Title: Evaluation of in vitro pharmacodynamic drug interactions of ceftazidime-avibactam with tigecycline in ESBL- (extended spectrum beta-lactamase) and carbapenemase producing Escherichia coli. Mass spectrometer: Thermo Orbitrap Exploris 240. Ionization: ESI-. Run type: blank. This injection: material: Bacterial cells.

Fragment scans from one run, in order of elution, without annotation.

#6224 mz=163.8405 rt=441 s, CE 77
mass/charge: 41.8039, 45.9059, 53.2791, 163.8412
Abund: 38, 33, 35, 100

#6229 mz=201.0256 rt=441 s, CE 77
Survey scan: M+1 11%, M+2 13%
mass/charge: 59.0139, 157.0360, 201.0257
Abund: 100, 7, 10

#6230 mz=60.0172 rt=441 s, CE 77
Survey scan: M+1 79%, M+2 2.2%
mass/charge: 60.0173
Abund: 100

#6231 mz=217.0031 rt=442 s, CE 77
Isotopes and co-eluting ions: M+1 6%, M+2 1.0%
mass/charge: 59.0139, 174.9927, 217.0033
Abund: 100, 31, 11

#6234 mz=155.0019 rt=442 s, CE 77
mass/charge: 43.1236, 72.4074
Abund: 100, 93

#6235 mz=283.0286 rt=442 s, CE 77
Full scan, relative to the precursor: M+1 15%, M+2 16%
mass/charge: 59.0139, 200.8238, 201.0264, 223.9039
Abund: 100, 19, 58, 20

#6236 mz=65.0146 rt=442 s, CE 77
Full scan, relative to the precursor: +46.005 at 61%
mass/charge: 48.8754, 65.0146
Abund: 6, 100

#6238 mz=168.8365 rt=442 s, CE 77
mass/charge: 73.6132, 168.8364
Abund: 1, 100

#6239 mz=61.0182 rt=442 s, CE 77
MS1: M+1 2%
mass/charge: 61.0182
Abund: 100

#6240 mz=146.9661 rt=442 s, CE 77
mass/charge: 45.9935, 61.9884
Abund: 4, 100

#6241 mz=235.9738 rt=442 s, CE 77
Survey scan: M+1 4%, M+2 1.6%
mass/charge: 59.0139, 95.0670
Abund: 100, 5

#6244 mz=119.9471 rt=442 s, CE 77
mass/charge: 47.8819, 61.9884, 62.9262, 118.3563
Abund: 6, 100, 6, 7

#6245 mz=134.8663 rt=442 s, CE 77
mass/charge: 69.9201, 71.2646, 134.8657
Abund: 2, 2, 100

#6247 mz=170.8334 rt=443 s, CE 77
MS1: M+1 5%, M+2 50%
mass/charge: 170.8335, 171.0685
Abund: 100, 1

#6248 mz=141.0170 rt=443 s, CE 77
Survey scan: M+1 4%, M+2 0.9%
mass/charge: 59.0139
Abund: 100

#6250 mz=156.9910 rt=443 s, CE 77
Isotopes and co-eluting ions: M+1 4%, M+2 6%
mass/charge: 59.0139
Abund: 100

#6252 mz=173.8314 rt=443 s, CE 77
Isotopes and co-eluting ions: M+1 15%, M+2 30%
mass/charge: 43.4619, 45.6058, 49.3993, 71.6567, 75.4501, 120.0643, 168.5304, 173.8318
Abund: 22, 15, 16, 18, 16, 18, 16, 100

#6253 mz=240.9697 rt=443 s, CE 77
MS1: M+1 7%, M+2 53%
mass/charge: 59.0140, 71.3484, 103.2709, 233.4007
Abund: 100, 8, 9, 10

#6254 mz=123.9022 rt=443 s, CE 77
mass/charge: 44.6689, 52.0128, 77.6061, 123.9023
Abund: 7, 7, 8, 100

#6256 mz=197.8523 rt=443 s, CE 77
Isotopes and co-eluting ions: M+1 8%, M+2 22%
mass/charge: 61.9884, 197.8524
Abund: 100, 4

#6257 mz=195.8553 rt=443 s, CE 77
mass/charge: 61.9884, 160.8429
Abund: 100, 6

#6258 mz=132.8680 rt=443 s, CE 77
mass/charge: 109.2219, 109.9356, 132.8680
Abund: 2, 2, 100

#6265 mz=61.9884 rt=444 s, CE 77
mass/charge: 45.9935, 61.9885
Abund: 7, 100

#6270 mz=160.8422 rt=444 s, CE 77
mass/charge: 47.9400, 56.4993, 112.5767, 160.8425
Abund: 15, 16, 15, 100

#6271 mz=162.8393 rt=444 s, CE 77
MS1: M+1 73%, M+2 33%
mass/charge: 52.5332, 61.9886, 162.8390
Abund: 15, 37, 100

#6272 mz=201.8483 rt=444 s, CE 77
mass/charge: 59.0139, 60.0175, 61.9885, 89.0889, 141.9599, 158.0372
Abund: 100, 13, 35, 5, 4, 5

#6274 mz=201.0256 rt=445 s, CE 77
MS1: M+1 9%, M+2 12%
mass/charge: 59.0139, 157.0360, 201.0255
Abund: 100, 7, 7

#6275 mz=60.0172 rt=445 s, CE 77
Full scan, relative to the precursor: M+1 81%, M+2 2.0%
mass/charge: 60.0173
Abund: 100

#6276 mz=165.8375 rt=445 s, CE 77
mass/charge: 46.2090, 54.7791, 56.5563, 144.9333, 165.8379
Abund: 14, 14, 21, 14, 100

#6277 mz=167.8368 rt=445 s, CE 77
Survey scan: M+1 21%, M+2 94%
mass/charge: 40.2511, 47.9796, 53.8675, 132.8682, 160.6156, 167.8359
Abund: 12, 11, 10, 100, 12, 24

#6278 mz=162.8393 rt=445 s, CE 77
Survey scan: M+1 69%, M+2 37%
mass/charge: 51.3284, 57.9367, 65.2747, 80.0889, 91.4977
Abund: 83, 100, 98, 88, 96

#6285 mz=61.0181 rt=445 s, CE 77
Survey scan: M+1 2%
mass/charge: 61.0181
Abund: 100

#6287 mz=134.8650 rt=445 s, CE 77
mass/charge: 91.0714, 99.9254, 134.8656
Abund: 2, 5, 100

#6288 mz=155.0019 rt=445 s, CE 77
mass/charge: 54.3139, 64.8430, 76.9919, 114.8260
Abund: 81, 82, 97, 100

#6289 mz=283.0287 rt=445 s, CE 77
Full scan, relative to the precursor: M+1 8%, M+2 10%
mass/charge: 59.0140, 72.4092, 128.6056, 201.0257, 231.2980
Abund: 100, 24, 25, 37, 26

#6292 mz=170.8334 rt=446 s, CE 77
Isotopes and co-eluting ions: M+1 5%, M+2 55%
mass/charge: 170.8335
Abund: 100

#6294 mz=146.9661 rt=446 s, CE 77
mass/charge: 45.9937, 61.9884
Abund: 5, 100

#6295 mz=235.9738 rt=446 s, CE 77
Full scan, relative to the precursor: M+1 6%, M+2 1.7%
mass/charge: 50.1980, 54.6697, 57.3634, 59.0139, 69.9365, 72.3069, 134.4917, 142.4135, 221.6573
Abund: 5, 4, 4, 100, 5, 5, 5, 4, 4

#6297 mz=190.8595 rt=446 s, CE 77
mass/charge: 61.9886, 71.7968, 131.9159, 144.8665, 175.5494, 175.5739
Abund: 24, 9, 12, 100, 10, 8

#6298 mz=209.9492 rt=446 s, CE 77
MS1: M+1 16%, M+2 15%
mass/charge: 61.9885, 209.9493
Abund: 100, 13

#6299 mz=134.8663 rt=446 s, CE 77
mass/charge: 99.9259, 134.8657
Abund: 9, 100

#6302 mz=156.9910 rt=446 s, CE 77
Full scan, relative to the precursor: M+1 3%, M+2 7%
mass/charge: 59.0139
Abund: 100

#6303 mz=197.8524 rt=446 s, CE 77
mass/charge: 61.9885, 160.8423, 162.8393
Abund: 67, 39, 100

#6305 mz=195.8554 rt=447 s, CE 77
mass/charge: 61.9884, 160.8423
Abund: 44, 100

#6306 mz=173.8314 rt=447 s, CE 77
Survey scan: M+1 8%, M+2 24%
mass/charge: 69.2108, 98.6535, 119.3245, 119.4448, 136.8627, 173.8319
Abund: 15, 17, 17, 17, 34, 100

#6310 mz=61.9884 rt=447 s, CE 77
mass/charge: 45.9935, 61.9884
Abund: 6, 100

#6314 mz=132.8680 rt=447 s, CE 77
mass/charge: 66.5546, 75.1712, 75.6439, 99.5728, 104.0862, 104.6984, 126.4528, 132.8680
Abund: 2, 2, 2, 2, 2, 2, 2, 100

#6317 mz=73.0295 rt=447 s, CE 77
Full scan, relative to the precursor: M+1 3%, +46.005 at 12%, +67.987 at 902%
mass/charge: 54.7679, 73.0296
Abund: 8, 100

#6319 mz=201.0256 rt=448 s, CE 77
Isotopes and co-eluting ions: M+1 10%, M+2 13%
mass/charge: 59.0139, 157.0358, 201.0257
Abund: 100, 7, 9

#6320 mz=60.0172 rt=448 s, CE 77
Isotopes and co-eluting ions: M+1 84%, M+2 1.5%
mass/charge: 60.0173
Abund: 100

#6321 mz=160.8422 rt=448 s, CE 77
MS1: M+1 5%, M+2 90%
mass/charge: 42.3756, 56.8003, 73.1190, 82.4306, 84.3415, 160.8425
Abund: 4, 4, 4, 6, 4, 100
